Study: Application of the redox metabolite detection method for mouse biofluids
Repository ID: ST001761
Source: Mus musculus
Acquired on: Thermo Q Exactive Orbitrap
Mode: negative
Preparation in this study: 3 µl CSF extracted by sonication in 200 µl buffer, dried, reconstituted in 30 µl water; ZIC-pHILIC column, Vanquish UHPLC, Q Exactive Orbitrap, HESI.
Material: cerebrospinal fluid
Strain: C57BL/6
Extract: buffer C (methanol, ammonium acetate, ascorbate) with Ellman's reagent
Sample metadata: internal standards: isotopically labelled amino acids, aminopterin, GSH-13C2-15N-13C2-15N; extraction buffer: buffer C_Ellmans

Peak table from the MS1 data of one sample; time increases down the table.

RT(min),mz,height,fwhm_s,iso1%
8.76,76.970,2.7e5,120,-
8.76,179.056,2.7e5,22,-
8.76,118.051,2.0e5,15,-
8.76,148.033,1.9e5,36,-
8.76,184.991,1.5e5,18,-
8.76,321.047,7.5e4,21,-
8.76,187.022,7.0e4,12,-
8.76,364.057,6.3e4,12,-
8.78,91.022,9.8e5,49,-
8.78,163.073,2.3e5,15,-
8.78,154.062,2.1e5,13,-
8.78,144.111,7.1e4,8,-
8.78,141.002,5.9e4,6,-
8.81,87.009,9.9e5,20,-
8.81,363.074,2.3e5,15,14
8.81,341.073,2.2e5,9,13
8.81,396.971,1.6e5,8,-
8.81,161.046,1.4e5,23,-
8.81,143.035,1.1e5,27,-
8.83,348.062,1.2e5,7,-
8.83,458.902,8.3e4,32,-
8.83,349.059,4.0e5,9,-
8.83,334.076,8.7e4,12,-
8.83,363.055,8.1e4,9,-
8.83,371.066,6.8e4,9,-
8.83,615.183,6.6e4,10,30
8.86,115.076,4.0e5,27,-
8.86,389.034,1.8e5,9,42
8.86,395.021,1.2e5,6,16
8.86,235.170,9.4e4,47,-
8.86,74.991,8.4e4,80,-
8.86,305.052,8.3e4,10,-
8.88,327.033,1.4e5,12,-
8.88,119.035,6.5e5,16,-
8.88,192.023,5.5e5,21,-
8.88,365.036,2.9e5,18,21
8.88,161.009,2.6e5,16,-
8.88,278.998,2.3e5,10,-
8.88,259.984,2.0e5,6,-
8.88,93.035,1.8e5,159,-
8.88,308.981,1.6e5,4,-
8.88,185.112,1.4e5,87,-
8.88,349.042,1.3e5,9,-
8.88,210.034,1.1e5,10,-
8.88,394.992,1.1e5,4,-
8.88,587.049,1.0e5,7,10
8.88,350.976,1.0e5,4,-
8.88,362.078,9.5e4,4,-
8.88,116.983,9.0e4,9,-
8.88,143.071,8.7e4,10,-
8.88,427.940,8.4e4,4,-
8.88,88.988,7.5e4,16,-
8.88,560.019,7.3e4,9,-
8.88,350.062,6.3e4,9,-
8.91,189.004,4.9e5,18,-
8.91,218.031,2.8e5,21,-
8.91,206.031,1.8e5,72,-
8.91,182.010,1.5e5,89,-
8.91,570.046,1.2e5,7,-
8.91,407.045,1.0e5,9,-
8.91,374.054,9.9e4,6,-
8.91,392.064,9.0e4,7,-
8.91,249.149,8.5e4,7,-
8.91,339.960,7.3e4,4,-
8.91,382.063,5.9e4,10,-
8.93,409.043,8.2e4,6,-
8.93,393.049,7.4e5,15,-
8.93,372.031,3.3e5,10,-
8.93,201.021,3.1e5,9,-
8.93,353.993,2.1e5,12,-
8.93,515.231,2.0e5,4,-
8.93,769.070,1.7e5,4,-
8.93,286.919,1.3e5,6,-
8.93,130.062,1.1e5,6,-
8.93,572.058,9.7e4,36,18
8.93,381.025,7.9e4,12,-
8.93,278.002,7.6e4,4,-
8.93,364.078,7.2e4,4,-
8.96,123.902,1.4e5,12,-
8.96,409.008,6.9e4,4,-
8.98,143.108,8.8e5,207,-
8.98,175.051,5.0e5,6,-
8.98,88.040,2.0e5,15,-
8.98,346.057,1.5e5,4,-
8.98,284.267,1.1e5,4,-
9.01,197.007,4.7e5,13,-
9.01,386.066,2.0e5,4,-
9.01,392.052,1.9e5,12,-
9.01,357.028,1.8e5,4,-
9.01,293.177,1.7e5,4,-
9.01,587.028,1.7e5,4,-
9.01,88.012,1.6e5,9,-
9.01,114.028,1.5e5,6,-
9.01,261.149,1.5e5,4,-
9.01,436.025,1.2e5,4,-
9.01,335.965,1.1e5,4,-
9.03,165.019,3.2e5,58,-
9.03,487.200,2.5e5,13,13
9.03,233.155,2.5e5,4,-
9.03,101.061,2.4e5,98,-
